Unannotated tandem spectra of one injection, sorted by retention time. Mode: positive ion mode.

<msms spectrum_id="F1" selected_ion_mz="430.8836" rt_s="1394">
<mzs>413.2255 412.3105 403.3312 395.1059 385.1456 375.2383 370.2565 367.2556 359.1821 343.0492 342.0917 320.8570 318.8294 312.2886 311.2520 210.9158 208.8828</mzs>
<intensities>5.2 3.2 1.3 1.3 7.2 1.4 1.2 1.5 1.2 3.6 2.4 63.2 40.5 6.1 100.0 3.0 7.6</intensities>
</msms>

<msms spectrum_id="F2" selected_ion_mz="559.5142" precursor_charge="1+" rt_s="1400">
<mzs>551.0045 550.3135 542.3823 541.4289 524.5200 523.5143 519.0298 514.4443 503.2146 501.3849 499.4592 498.4067 497.3526 485.4853 477.2346 474.5797 473.5067 461.3725 419.4457 418.3303 417.2881 385.2700 368.1153 365.2775 304.3313 300.2334 280.1977 275.2112</mzs>
<intensities>9.7 19.9 35.8 100.0 6.6 4.1 3.8 12.6 2.8 10.0 6.5 3.4 3.0 2.9 3.2 3.3 4.2 25.6 4.1 27.3 4.3 3.8 3.5 3.0 3.0 3.4 8.1 3.8</intensities>
</msms>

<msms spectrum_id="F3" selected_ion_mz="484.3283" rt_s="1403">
<mzs>423.2760 421.2831 419.9713 343.3106 342.3077 341.3038 330.1927 312.3161 307.2619 276.1033 221.7435 216.0629 184.0733 155.0098 104.1186</mzs>
<intensities>2.4 1.3 1.3 100.0 20.2 27.7 1.3 4.1 1.4 1.4 1.4 1.6 3.0 3.4 1.2</intensities>
</msms>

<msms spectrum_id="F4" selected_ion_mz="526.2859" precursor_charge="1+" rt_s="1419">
<mzs>526.2870 483.2447 465.2343 185.9899 167.9793</mzs>
<intensities>63.1 4.1 100.0 2.4 27.6</intensities>
</msms>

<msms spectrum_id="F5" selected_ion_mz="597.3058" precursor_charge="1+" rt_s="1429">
<mzs>575.6000 509.5824 506.0410 492.1464 455.1345 342.3069 341.3032 317.2263 225.8907 219.1743 124.1194 111.8643 106.8452</mzs>
<intensities>8.2 7.9 7.8 10.0 100.0 85.3 42.1 14.7 7.7 25.8 8.0 8.3 8.7</intensities>
</msms>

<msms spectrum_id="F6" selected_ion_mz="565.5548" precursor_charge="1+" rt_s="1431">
<mzs>548.4716 425.4854 284.2586 283.2615 282.2444 267.3022 266.2727 248.2612</mzs>
<intensities>1.5 2.7 52.8 100.0 49.3 1.5 2.3 2.5</intensities>
</msms>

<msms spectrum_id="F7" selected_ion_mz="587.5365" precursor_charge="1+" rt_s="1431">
<mzs>570.3125 569.2917 555.4678 552.4330 545.4192 543.2547 542.3046 541.3259 531.4280 529.5806 527.2897 515.3544 499.1577 489.3644 457.2413 447.2683 446.4093 444.2042 396.3351 395.3167 380.8981 370.2109 368.1975 342.2818 341.2584 339.1691 320.1819 305.8551</mzs>
<intensities>59.3 100.0 14.4 13.4 13.6 18.9 83.4 16.2 27.0 14.3 57.2 18.5 24.1 44.5 28.8 17.7 25.8 21.6 65.3 17.8 39.5 18.0 15.1 35.9 60.0 13.5 26.0 18.1</intensities>
</msms>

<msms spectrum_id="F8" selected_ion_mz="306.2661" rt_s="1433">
<mzs>306.2657 276.9860 196.2420 166.1960 142.0179 107.0194 98.0355</mzs>
<intensities>100.0 4.2 4.0 4.3 4.4 4.1 4.0</intensities>
</msms>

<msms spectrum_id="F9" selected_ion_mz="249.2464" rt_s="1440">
<mzs>193.2096 192.2393 179.1769 165.1570 164.1678 150.0707 149.1501 137.0946 135.0800 123.0099 122.0858 120.9993</mzs>
<intensities>6.2 21.1 35.2 100.0 14.8 14.8 11.4 41.9 32.6 22.4 18.7 33.1</intensities>
</msms>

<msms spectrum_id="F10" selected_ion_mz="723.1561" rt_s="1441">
<mzs>709.5790 630.0425 625.5184 607.0395 603.5321 591.9760 530.2751 441.8898 424.0675 359.8560 301.2517 247.2332 240.1195 225.8842 217.1681 184.0730</mzs>
<intensities>5.6 5.8 25.1 6.7 19.1 6.8 6.3 14.3 6.7 5.9 100.0 5.9 6.9 5.9 6.5 47.4</intensities>
</msms>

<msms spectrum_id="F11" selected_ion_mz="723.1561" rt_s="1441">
<mzs>706.6108 705.4094 704.5956 690.5934 686.4110 679.4248 676.4077 666.5879 663.6764 662.3333 634.4587 625.5835 624.5973 623.4654 607.3473 603.5887 594.0426 581.4573 573.4528 539.1706 532.2179 517.4904 514.7145 451.2448 442.2673 441.3188 341.3411 184.0871</mzs>
<intensities>9.7 88.5 100.0 13.4 14.0 17.4 13.9 24.3 13.6 15.7 14.2 80.1 85.9 9.9 12.2 12.5 10.1 61.6 9.3 13.1 10.3 11.2 8.8 11.3 12.1 9.0 11.7 20.9</intensities>
</msms>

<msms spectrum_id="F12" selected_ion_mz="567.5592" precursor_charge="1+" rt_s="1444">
<mzs>550.4667 549.3425 535.1824 532.3696 523.4553 522.3093 509.6908 507.3506 495.3019 480.0903 473.2596 427.1078 426.4092 425.4490 419.4945 414.4368 385.4723 326.9464 306.1772 285.2477 283.1716 275.2069 269.0944 184.1903 151.0697</mzs>
<intensities>9.4 88.7 12.7 8.5 10.2 5.0 15.8 12.5 70.0 10.9 9.7 20.5 100.0 9.0 6.9 6.2 6.0 9.3 10.9 39.1 51.0 8.5 13.7 16.2 8.4</intensities>
</msms>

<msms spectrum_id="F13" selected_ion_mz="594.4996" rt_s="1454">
<mzs>577.5953 576.4943 575.7781 564.3987 559.6840 558.3430 550.2869 538.2238 525.8876 524.1326 510.3115 496.2084 495.4837 492.4444 482.2499 466.5294 453.8971 453.1570 448.3983 444.3066 392.4771 344.2641 339.9392 307.2651 295.0214 237.2026 219.2174 184.0398</mzs>
<intensities>3.3 40.9 8.2 2.7 2.9 3.6 5.5 7.3 2.8 5.8 5.0 4.2 3.0 2.6 3.8 3.5 100.0 69.5 4.0 2.7 7.3 15.4 66.0 3.3 3.3 9.7 6.0 11.9</intensities>
</msms>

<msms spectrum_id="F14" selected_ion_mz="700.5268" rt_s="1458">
<mzs>684.5856 683.5088 667.2578 657.1712 655.6708 644.4789 643.4809 641.4153 639.3701 637.2899 612.2300 610.2567 607.6019 603.4997 602.4420 565.5078 559.9723 453.3246 434.2034 429.9533 419.2964 416.1985 414.0401 397.2930 392.2847 368.3205 215.2115 184.0807</mzs>
<intensities>40.8 100.0 22.2 20.1 26.7 29.3 47.5 17.9 28.5 26.1 32.0 20.1 18.8 84.3 51.1 17.8 36.4 14.2 47.6 28.9 36.0 17.2 26.7 14.2 24.5 31.9 12.2 72.8</intensities>
</msms>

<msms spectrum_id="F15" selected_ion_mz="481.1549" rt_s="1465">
<mzs>464.1016 463.3167 462.4500 445.4167 435.3843 427.1612 426.0203 425.0475 423.3072 422.3387 421.2856 409.3124 407.2191 397.2145 395.3937 393.2541 387.1810 369.0675 309.0288 275.9257 274.8863 267.1208 228.9572 215.0803 210.9303 141.1146 128.9479 113.0904</mzs>
<intensities>2.8 15.4 3.6 2.7 5.2 1.7 3.0 77.7 2.0 2.2 1.9 4.5 1.7 2.5 6.6 1.9 2.5 9.3 8.6 2.9 100.0 1.9 68.9 1.5 22.6 2.3 2.5 3.1</intensities>
</msms>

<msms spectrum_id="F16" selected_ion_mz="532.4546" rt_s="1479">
<mzs>487.2972 473.3003 449.3087 431.2337 397.3308 379.3214 375.1712 343.2827 325.2724 319.1093 294.3145 264.0624 190.0257 119.0852 110.0599 104.1068</mzs>
<intensities>10.5 3.6 1.4 45.1 3.2 1.5 83.3 1.8 1.6 5.1 3.5 20.5 6.0 2.4 100.0 1.4</intensities>
</msms>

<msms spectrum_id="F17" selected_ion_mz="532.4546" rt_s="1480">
<mzs>514.4218 505.2419 498.5567 487.3079 482.4505 476.2557 475.2715 473.2918 470.3495 462.4885 455.1724 445.1762 431.2252 416.4410 393.2656 385.3572 338.2620 326.0995 296.2213 264.2459 261.1589 251.2536</mzs>
<intensities>11.6 3.3 12.3 100.0 9.6 2.5 11.8 15.9 6.0 21.4 3.8 4.2 8.3 8.6 8.1 3.0 6.9 6.8 3.9 32.7 4.2 5.6</intensities>
</msms>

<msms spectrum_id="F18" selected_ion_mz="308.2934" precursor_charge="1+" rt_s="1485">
<mzs>299.8987 296.3156 290.0903 265.3073 236.2388 224.2068 222.9813 217.1136 149.0934</mzs>
<intensities>40.1 26.4 37.0 43.2 99.4 43.1 35.0 36.4 100.0</intensities>
</msms>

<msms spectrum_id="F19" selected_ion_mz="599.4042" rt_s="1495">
<mzs>344.2004 313.2733 221.1803 220.1771 219.1737 209.0014 164.1135 130.0867 130.0773</mzs>
<intensities>9.0 2.2 35.7 100.0 92.0 1.4 1.9 1.3 1.1</intensities>
</msms>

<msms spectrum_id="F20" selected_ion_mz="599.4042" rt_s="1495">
<mzs>582.3569 581.3923 580.3746 556.4911 554.4348 543.3993 539.6660 514.4084 511.4850 509.3360 495.2088 469.3220 458.4633 453.4868 408.3999 387.3309 359.1395 353.1060 343.1803 330.9377 313.2971 311.2903 284.1987 237.2892 223.1309 220.2745 219.1432 187.1395</mzs>
<intensities>32.5 85.4 27.9 100.0 19.8 61.7 36.2 25.3 17.2 20.3 19.3 29.5 19.4 19.6 20.4 16.0 20.3 46.7 92.8 20.3 61.3 16.3 15.5 31.3 17.4 32.6 29.5 15.0</intensities>
</msms>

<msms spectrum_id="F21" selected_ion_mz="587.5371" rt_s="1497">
<mzs>570.5898 569.4589 554.6173 549.2792 545.4144 544.3623 531.1734 526.1396 517.2350 503.1479 489.3801 465.3122 452.2403 447.2371 435.4723 427.2787 414.2602 406.9631 399.4769 392.2999 386.3107 368.9542 351.2055 342.1969 341.1492 313.2282 196.9832 185.8566</mzs>
<intensities>100.0 90.9 15.3 26.7 63.1 36.0 62.9 12.4 14.4 9.1 30.4 18.8 9.7 32.8 13.6 32.0 16.6 11.3 14.2 72.9 12.7 9.0 9.1 11.6 21.6 10.3 14.5 13.8</intensities>
</msms>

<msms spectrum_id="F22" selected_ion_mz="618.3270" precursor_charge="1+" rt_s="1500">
<mzs>618.3267 590.9274 559.3963 533.2026 462.0520 336.2501 181.1235 153.9231 131.0236</mzs>
<intensities>100.0 8.9 8.8 9.3 8.3 15.6 8.0 10.4 7.8</intensities>
</msms>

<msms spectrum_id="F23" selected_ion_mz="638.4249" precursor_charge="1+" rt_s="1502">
<mzs>621.5062 610.9011 583.1880 582.3392 581.2899 558.4289 540.5406 526.3271 525.2286 514.6129 379.2637 372.1496 354.2231 353.1558 302.2078 297.9797</mzs>
<intensities>2.7 1.0 3.1 100.0 16.4 2.0 1.6 3.5 1.1 2.3 1.0 5.2 7.4 2.3 1.7 2.3</intensities>
</msms>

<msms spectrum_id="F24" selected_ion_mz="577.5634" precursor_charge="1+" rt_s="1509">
<mzs>577.5667 569.1094 560.3306 559.4891 558.5704 555.3676 541.4467 532.8178 519.2642 514.2973 503.4789 492.2782 489.6950 480.9647 477.4619 419.2041 393.2415 357.2241 321.2085 301.2877 296.1749 295.2209 265.2478 239.1857 151.1741 149.0999 135.0276 123.0571</mzs>
<intensities>100.0 2.1 1.6 10.9 1.8 1.3 1.6 1.4 1.4 1.5 3.1 3.1 1.6 1.8 1.4 2.9 4.2 1.5 3.8 1.3 1.5 6.9 12.7 5.1 2.1 1.5 2.0 1.4</intensities>
</msms>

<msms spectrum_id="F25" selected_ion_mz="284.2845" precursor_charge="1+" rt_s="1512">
<mzs>267.2192 266.2044 249.2296 248.1729 247.2206 230.1984 229.1814 228.2605 227.2501 214.1419 213.1884 212.1446 200.1735 199.1085 185.1760 179.1851 178.1209 171.1745 168.1901 165.0858 164.1223 156.1814 153.0922 152.1623 151.1225 150.1663 149.1485 143.1418</mzs>
<intensities>100.0 41.2 52.4 22.9 5.1 2.7 2.2 2.8 2.7 2.7 2.0 2.6 2.1 2.7 2.2 1.7 2.5 1.9 1.8 2.2 2.0 1.7 1.9 1.8 1.7 2.5 1.9 2.3</intensities>
</msms>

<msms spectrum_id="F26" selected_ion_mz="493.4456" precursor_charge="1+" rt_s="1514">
<mzs>475.4625 464.0448 463.0507 461.4064 459.4298 457.4156 455.2502 451.6754 449.3282 448.4833 447.2765 437.3502 436.0512 435.3763 433.3836 421.4275 419.2273 409.3683 407.8644 405.3669 369.3286 307.1184 238.0281 181.1809 177.1303 155.2011 142.1463 129.0644</mzs>
<intensities>20.2 1.4 1.4 1.3 2.1 1.2 1.6 1.7 1.5 3.1 2.0 1.3 3.8 100.0 4.1 10.9 2.6 1.9 3.9 4.2 1.4 2.3 1.8 1.2 1.4 2.1 1.8 1.7</intensities>
</msms>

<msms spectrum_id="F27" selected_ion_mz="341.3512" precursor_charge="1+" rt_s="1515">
<mzs>325.3458 324.2704 314.2374 311.2504 307.3734 300.2019 297.3099 296.2477 288.1744 286.2274 285.2246 282.2819 270.1984 269.3194 268.2569 258.0516 251.1916 244.0742 233.0862 220.8565 210.1279 199.0958 191.9176 183.1821 180.1296 171.1683 152.1545 80.8678</mzs>
<intensities>16.8 100.0 5.2 3.7 2.9 1.3 33.9 17.4 1.6 5.0 9.8 2.6 68.0 25.0 3.2 1.8 2.8 3.0 5.0 2.2 2.1 5.2 1.2 1.1 1.5 1.6 1.6 1.1</intensities>
</msms>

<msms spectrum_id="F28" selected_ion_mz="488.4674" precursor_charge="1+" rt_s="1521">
<mzs>488.4669 471.3207 470.3188 445.2682 405.2751 404.2706 348.3256 302.3051 232.2271 206.0728 195.0028 176.9921</mzs>
<intensities>100.0 3.5 1.9 10.3 2.0 1.4 0.6 1.3 1.2 1.5 0.6 2.1</intensities>
</msms>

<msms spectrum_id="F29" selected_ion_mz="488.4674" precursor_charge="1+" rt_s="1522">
<mzs>472.3428 471.3508 470.3266 446.3358 445.2804 443.3465 432.2088 427.2260 425.4222 406.3832 405.4709 404.6769 348.4150 334.3947 302.3214 282.2508 249.0779</mzs>
<intensities>26.4 37.6 11.7 8.0 100.0 4.9 7.0 4.6 4.9 4.7 4.4 3.9 2.2 2.7 3.1 2.7 3.1</intensities>
</msms>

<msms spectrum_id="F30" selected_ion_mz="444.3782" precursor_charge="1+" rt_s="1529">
<mzs>429.2667 427.2724 426.3209 415.0141 404.4308 401.3600 399.3807 398.2622 388.2644 381.3874 364.2035 359.1775 353.3541 347.3193 325.2479 311.2766 304.1716 274.1795 272.8270 249.0717 242.2550 234.1607 227.2881 220.1754 218.9854 175.2151 164.9409 123.0457</mzs>
<intensities>4.2 40.0 55.7 4.0 4.0 7.9 100.0 4.3 7.5 24.8 4.3 5.0 3.7 4.5 4.2 11.6 3.4 6.4 6.5 4.1 4.5 3.9 5.5 3.9 7.0 3.8 3.5 3.3</intensities>
</msms>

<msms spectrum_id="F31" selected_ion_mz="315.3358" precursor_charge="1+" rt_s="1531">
<mzs>299.2786 298.3371 297.3109 286.0716 283.0221 273.1416 270.2882 269.2453 259.2347 257.0768 255.0832 245.2043 241.1259 233.2001 221.0871 217.1450 215.1941 193.0952 185.0186 177.1068 173.1141 156.0175 151.9687 149.1424 147.0242 142.9909 137.0474 106.0964</mzs>
<intensities>9.2 24.6 100.0 6.5 10.2 6.8 6.9 32.1 23.4 15.3 15.1 7.4 50.3 19.1 11.0 12.2 7.0 12.8 11.7 24.5 15.7 15.0 5.6 17.3 11.8 7.5 17.5 5.3</intensities>
</msms>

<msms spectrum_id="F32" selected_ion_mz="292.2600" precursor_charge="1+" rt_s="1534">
<mzs>282.0956 275.1530 274.2605 257.2477 248.0679 247.1679 246.3029 239.2904 236.1866 235.1076 232.2416 230.2687 229.2683 222.2700 208.0538 206.9822 202.1843 195.2140 193.1533 180.0957 179.1230 173.1772 171.9538 166.1957 160.1341 152.0781 147.0890 110.1259</mzs>
<intensities>3.3 56.1 82.1 6.6 5.7 22.8 5.9 11.7 8.3 3.3 23.3 4.2 5.7 100.0 6.5 8.2 10.2 5.6 7.1 9.0 3.8 4.6 6.2 4.8 3.6 6.8 7.5 4.5</intensities>
</msms>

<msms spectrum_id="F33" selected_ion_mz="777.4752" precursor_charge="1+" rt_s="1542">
<mzs>777.4800 659.0738 389.2364 296.0030 259.9678 191.1426 189.1274 184.0723 128.9532</mzs>
<intensities>9.4 5.2 5.1 6.3 6.9 100.0 6.5 12.7 19.3</intensities>
</msms>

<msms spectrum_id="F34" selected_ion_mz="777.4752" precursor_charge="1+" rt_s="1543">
<mzs>760.3887 759.5485 746.6531 716.4023 714.3850 703.7089 696.3468 692.5787 679.6558 678.5154 653.3613 636.4432 622.4520 620.6033 619.6213 615.4283 584.2412 528.0724 508.2663 504.2509 495.3327 494.2530 481.2820 475.1732 473.2619 435.3358 415.2357 216.1579</mzs>
<intensities>4.6 19.2 4.5 4.5 3.8 3.9 100.0 11.8 7.8 4.9 6.7 7.3 3.5 4.8 4.5 3.7 4.4 5.4 5.9 5.4 3.8 6.0 3.6 3.4 12.4 3.6 5.1 3.6</intensities>
</msms>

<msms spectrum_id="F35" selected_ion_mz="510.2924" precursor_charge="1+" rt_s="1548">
<mzs>510.2912 467.2496 449.2391 185.9897 181.9711 167.9793 124.9372</mzs>
<intensities>12.8 4.7 100.0 3.3 1.2 53.0 6.7</intensities>
</msms>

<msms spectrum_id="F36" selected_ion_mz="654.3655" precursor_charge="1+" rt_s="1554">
<mzs>626.9733 599.5677 596.3929 595.7170 593.2620 582.3032 581.1659 572.2029 569.8808 567.9042 556.1302 509.5485 497.4812 494.3163 482.3984 481.3072 398.4838 397.2784 372.9320 369.3186 347.8690 345.2320 284.9527 230.2546 216.0721 213.0092 181.1071 136.0806</mzs>
<intensities>11.0 36.6 9.4 18.0 100.0 8.3 12.6 17.9 8.5 9.5 11.2 4.4 13.9 5.4 3.8 18.3 5.1 20.0 16.3 4.1 10.1 9.3 19.9 13.0 7.5 5.0 8.3 5.2</intensities>
</msms>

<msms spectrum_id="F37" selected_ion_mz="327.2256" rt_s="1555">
<mzs>310.3148 309.2604 307.2207 299.2911 295.1329 291.2901 283.1664 282.2188 281.3181 277.1150 271.2756 267.1443 255.2200 253.0900 251.0270 247.1801 239.0911 225.0221 211.1985 187.1426 178.0978 175.0861 159.1846 157.0693 133.0415 127.1108 97.0273 95.1126</mzs>
<intensities>6.6 51.4 2.9 2.9 6.0 4.7 8.7 11.8 35.6 2.6 13.5 6.2 4.3 18.5 100.0 2.4 6.1 2.9 3.4 2.4 3.2 9.7 2.0 2.6 7.9 2.1 2.5 5.0</intensities>
</msms>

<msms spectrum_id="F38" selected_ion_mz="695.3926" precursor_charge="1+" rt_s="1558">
<mzs>677.4011 638.3117 637.3550 635.4522 610.3797 597.3340 596.3678 438.2449 302.2347</mzs>
<intensities>3.4 2.8 100.0 1.2 1.9 1.3 2.2 1.1 1.9</intensities>
</msms>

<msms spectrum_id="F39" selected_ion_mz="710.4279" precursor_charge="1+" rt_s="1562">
<mzs>637.3405 581.2780 555.4863 525.2163 443.9729 437.1235 399.8275 353.1865 327.2241 320.6577 297.1237 275.2534 264.2654 223.0741 189.1271 184.0745 119.0854 107.9675 103.0731 95.0858</mzs>
<intensities>100.0 51.3 2.5 7.4 2.3 3.1 2.5 33.2 3.6 2.1 2.9 2.5 3.6 3.1 3.9 4.0 3.7 3.3 2.9 2.5</intensities>
</msms>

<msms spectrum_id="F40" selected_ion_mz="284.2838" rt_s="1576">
<mzs>267.2270 266.2432 265.3200 249.2057 248.2284 247.2382 227.2709 214.1573 213.2000 200.1755 199.1183 186.1488 185.2114 184.2204 179.1745 178.0934 171.2154 168.2153 165.1533 164.1041 157.1389 152.1571 151.1364 150.1604 149.0938 143.0750 137.1698 136.1540</mzs>
<intensities>100.0 63.1 3.4 51.7 36.6 6.9 2.2 1.9 2.7 2.0 2.5 1.7 3.0 2.7 1.9 1.9 2.3 2.2 1.9 2.7 2.7 2.5 2.5 2.4 1.9 2.1 1.7 1.7</intensities>
</msms>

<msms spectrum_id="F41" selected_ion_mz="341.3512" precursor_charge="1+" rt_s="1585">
<mzs>325.0661 324.2086 323.2339 313.2880 307.1558 299.2649 297.1864 296.2895 295.2546 281.1848 280.0778 269.0672 267.1328 257.2688 248.8817 241.1875 239.2713 212.1082 209.0291 203.1267 193.1135 183.1288 169.1180 165.0463 147.0833 123.1474 103.0347 95.0987</mzs>
<intensities>8.5 33.9 100.0 14.0 10.1 5.9 26.8 50.6 11.8 7.0 10.6 35.4 28.8 30.3 10.9 6.2 18.0 21.9 5.9 13.3 10.0 9.6 10.3 5.9 6.1 16.9 8.5 7.7</intensities>
</msms>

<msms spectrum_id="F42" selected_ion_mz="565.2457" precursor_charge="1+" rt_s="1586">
<mzs>548.3950 547.3575 546.4116 510.1509 509.1478 507.2712 480.2556 453.1024 433.2671 393.3065 392.3948 377.0973 371.0172 335.1075 281.1838 279.1004 271.0869 243.1605 241.2192 223.0659 215.0777 213.0886 205.0112 158.9880</mzs>
<intensities>3.2 6.8 2.8 1.6 100.0 2.0 1.1 10.2 1.2 2.0 2.0 4.6 1.5 21.5 1.1 13.4 11.0 1.4 3.5 1.7 5.9 1.2 1.2 1.5</intensities>
</msms>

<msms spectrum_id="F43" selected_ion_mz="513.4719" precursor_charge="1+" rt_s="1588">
<mzs>503.9284 496.4502 495.3241 477.4986 469.2729 468.2676 457.4743 455.0964 453.1990 452.3365 450.3896 441.7896 439.2806 437.4481 431.2953 428.9323 428.1704 401.1019 397.4205 393.1089 383.0749 281.2579 269.1295 255.2723 237.2221 230.1305 194.9939 184.1016</mzs>
<intensities>4.4 12.7 39.2 3.5 6.3 25.5 3.3 16.9 4.0 2.7 8.4 2.8 5.6 6.6 3.9 2.8 3.2 3.2 2.9 3.2 4.2 2.9 3.4 3.1 4.1 100.0 3.1 4.0</intensities>
</msms>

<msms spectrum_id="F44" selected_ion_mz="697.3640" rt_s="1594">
<mzs>680.3243 679.2685 662.4974 661.3021 653.2062 651.2928 644.4562 642.1151 639.3889 638.3695 637.3558 616.4494 615.1567 613.3565 599.4944 585.6103 577.6149 576.9327 573.5359 548.2872 535.3552 439.3686 357.2698 355.0927 324.2616 311.2929 233.2565 178.2231</mzs>
<intensities>2.0 5.6 1.4 1.3 1.2 1.4 2.5 1.9 4.2 5.8 19.9 1.6 1.3 1.5 100.0 2.0 14.9 2.8 1.6 1.7 1.2 2.2 2.7 2.2 1.3 1.2 1.5 1.4</intensities>
</msms>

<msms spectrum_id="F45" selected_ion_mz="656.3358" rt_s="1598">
<mzs>639.6655 638.2764 628.5997 620.4522 613.5365 611.7700 597.3036 596.2875 592.5836 582.4657 576.4982 571.3615 523.3627 515.4721 511.5417 504.7037 479.2201 465.1492 411.2090 410.2271 390.1961 387.2943 371.3456 341.3167 311.3067 187.2048 185.1246 151.9460</mzs>
<intensities>38.1 34.1 16.3 51.4 38.5 73.9 94.3 45.4 58.9 11.4 100.0 19.8 39.6 15.3 26.8 12.6 33.2 21.6 35.5 33.8 46.6 28.9 30.6 16.8 46.3 23.9 52.5 51.9</intensities>
</msms>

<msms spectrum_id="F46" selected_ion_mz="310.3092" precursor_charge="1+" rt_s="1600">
<mzs>293.2627 292.2480 275.2904 268.3311 265.2357 254.2225 247.2229 240.2646 226.2534 212.1515 198.1606 191.1639 184.1779 170.0905 165.1896 163.0993 153.0120 149.0933 142.0799 139.0960 137.1390 135.0870 128.1299 123.1554 109.1437 97.1308 95.0872 85.1164</mzs>
<intensities>23.7 15.7 11.2 17.2 77.8 43.2 100.0 48.6 39.3 46.0 44.9 10.0 28.4 38.8 10.8 12.5 6.0 9.6 39.4 7.1 6.0 17.0 14.8 5.7 7.0 4.9 4.3 6.9</intensities>
</msms>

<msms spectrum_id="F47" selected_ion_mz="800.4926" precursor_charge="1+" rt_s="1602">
<mzs>783.4427 782.5237 768.7623 758.5911 752.5800 750.3861 744.4390 742.7939 741.4492 739.2748 738.6420 727.5906 718.3148 715.2152 702.2948 692.3784 684.6422 681.0894 659.3925 562.4078 532.1691 505.3858 455.3706 423.0123 409.2287 239.0896 221.1081 183.9693</mzs>
<intensities>9.2 100.0 6.2 8.2 3.2 3.1 5.3 9.2 4.7 4.0 2.8 7.2 3.7 3.8 2.3 9.0 3.1 6.0 8.0 50.4 4.6 2.3 3.0 2.4 2.8 8.8 2.8 2.4</intensities>
</msms>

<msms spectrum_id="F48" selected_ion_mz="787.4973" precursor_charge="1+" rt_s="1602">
<mzs>726.3717 646.4041 628.3911 583.9379 569.5977 549.3397 548.3047 451.3540 408.3162 342.3083 341.3040 312.2954 306.1095 305.1045 288.0985 287.0938 260.8028 222.0873 221.0834 220.1988 219.1763 205.0599 204.0572 184.0731 131.1161 111.0636 110.0599</mzs>
<intensities>44.5 22.0 7.3 3.2 3.3 6.8 3.3 3.2 3.6 25.4 22.9 3.7 6.1 10.7 5.8 8.0 3.0 40.7 100.0 3.2 4.7 6.8 21.0 23.1 3.4 3.7 24.1</intensities>
</msms>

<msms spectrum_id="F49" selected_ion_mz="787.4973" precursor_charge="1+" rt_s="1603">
<mzs>770.5320 769.4774 744.5039 729.4728 728.4210 726.9772 726.3687 689.5701 664.5380 646.7039 645.3698 549.9650 549.2315 548.3258 524.2758 523.6459 521.1478 503.0696 495.4073 468.5169 367.0978 341.2986 312.3868 239.0134 222.0096 221.0052 219.1865 184.0368</mzs>
<intensities>23.8 100.0 17.6 2.4 2.7 1.7 2.2 4.1 4.4 5.9 2.7 3.6 48.8 21.4 5.6 1.9 2.1 3.5 1.8 5.8 3.4 2.5 2.3 10.0 2.4 11.1 2.0 2.2</intensities>
</msms>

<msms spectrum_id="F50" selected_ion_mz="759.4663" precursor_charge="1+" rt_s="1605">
<mzs>746.0950 737.1844 605.5432 537.1921 506.7834 484.0631 415.0353 367.1748 341.0140 299.0604 282.0515 281.0495 219.1757 194.1160 185.0731 184.0728 149.0445 128.9533 117.0912 115.0739</mzs>
<intensities>5.9 6.0 7.6 5.9 6.2 6.7 8.4 7.1 8.5 7.9 7.5 7.3 11.3 9.4 8.2 100.0 15.3 12.4 8.8 8.4</intensities>
</msms>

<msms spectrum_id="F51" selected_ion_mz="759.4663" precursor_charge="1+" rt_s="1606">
<mzs>742.4976 741.4772 703.4468 696.4426 686.3013 685.4326 674.3046 661.5216 630.2808 629.2163 628.1254 605.6162 574.2322 564.3622 524.8947 524.2396 518.2549 504.1205 503.2362 468.1679 467.2473 430.1300 282.0949 281.0862 219.1450 217.0622 203.0654 184.0053</mzs>
<intensities>12.4 7.8 1.7 1.8 17.2 2.9 2.0 1.5 64.6 6.2 1.5 6.2 5.1 1.7 1.8 100.0 1.3 2.5 2.1 27.3 1.9 1.3 3.2 3.7 20.1 11.1 1.6 1.8</intensities>
</msms>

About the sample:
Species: Mus musculus
MS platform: LTQ Orbitrap Velos
Strain: C57BL/6J
Extract: MPLEx chloroform/methanol, lipid phase
Treatment: mock (PBS)
Material: brain cortex
Time: 1 days
Method: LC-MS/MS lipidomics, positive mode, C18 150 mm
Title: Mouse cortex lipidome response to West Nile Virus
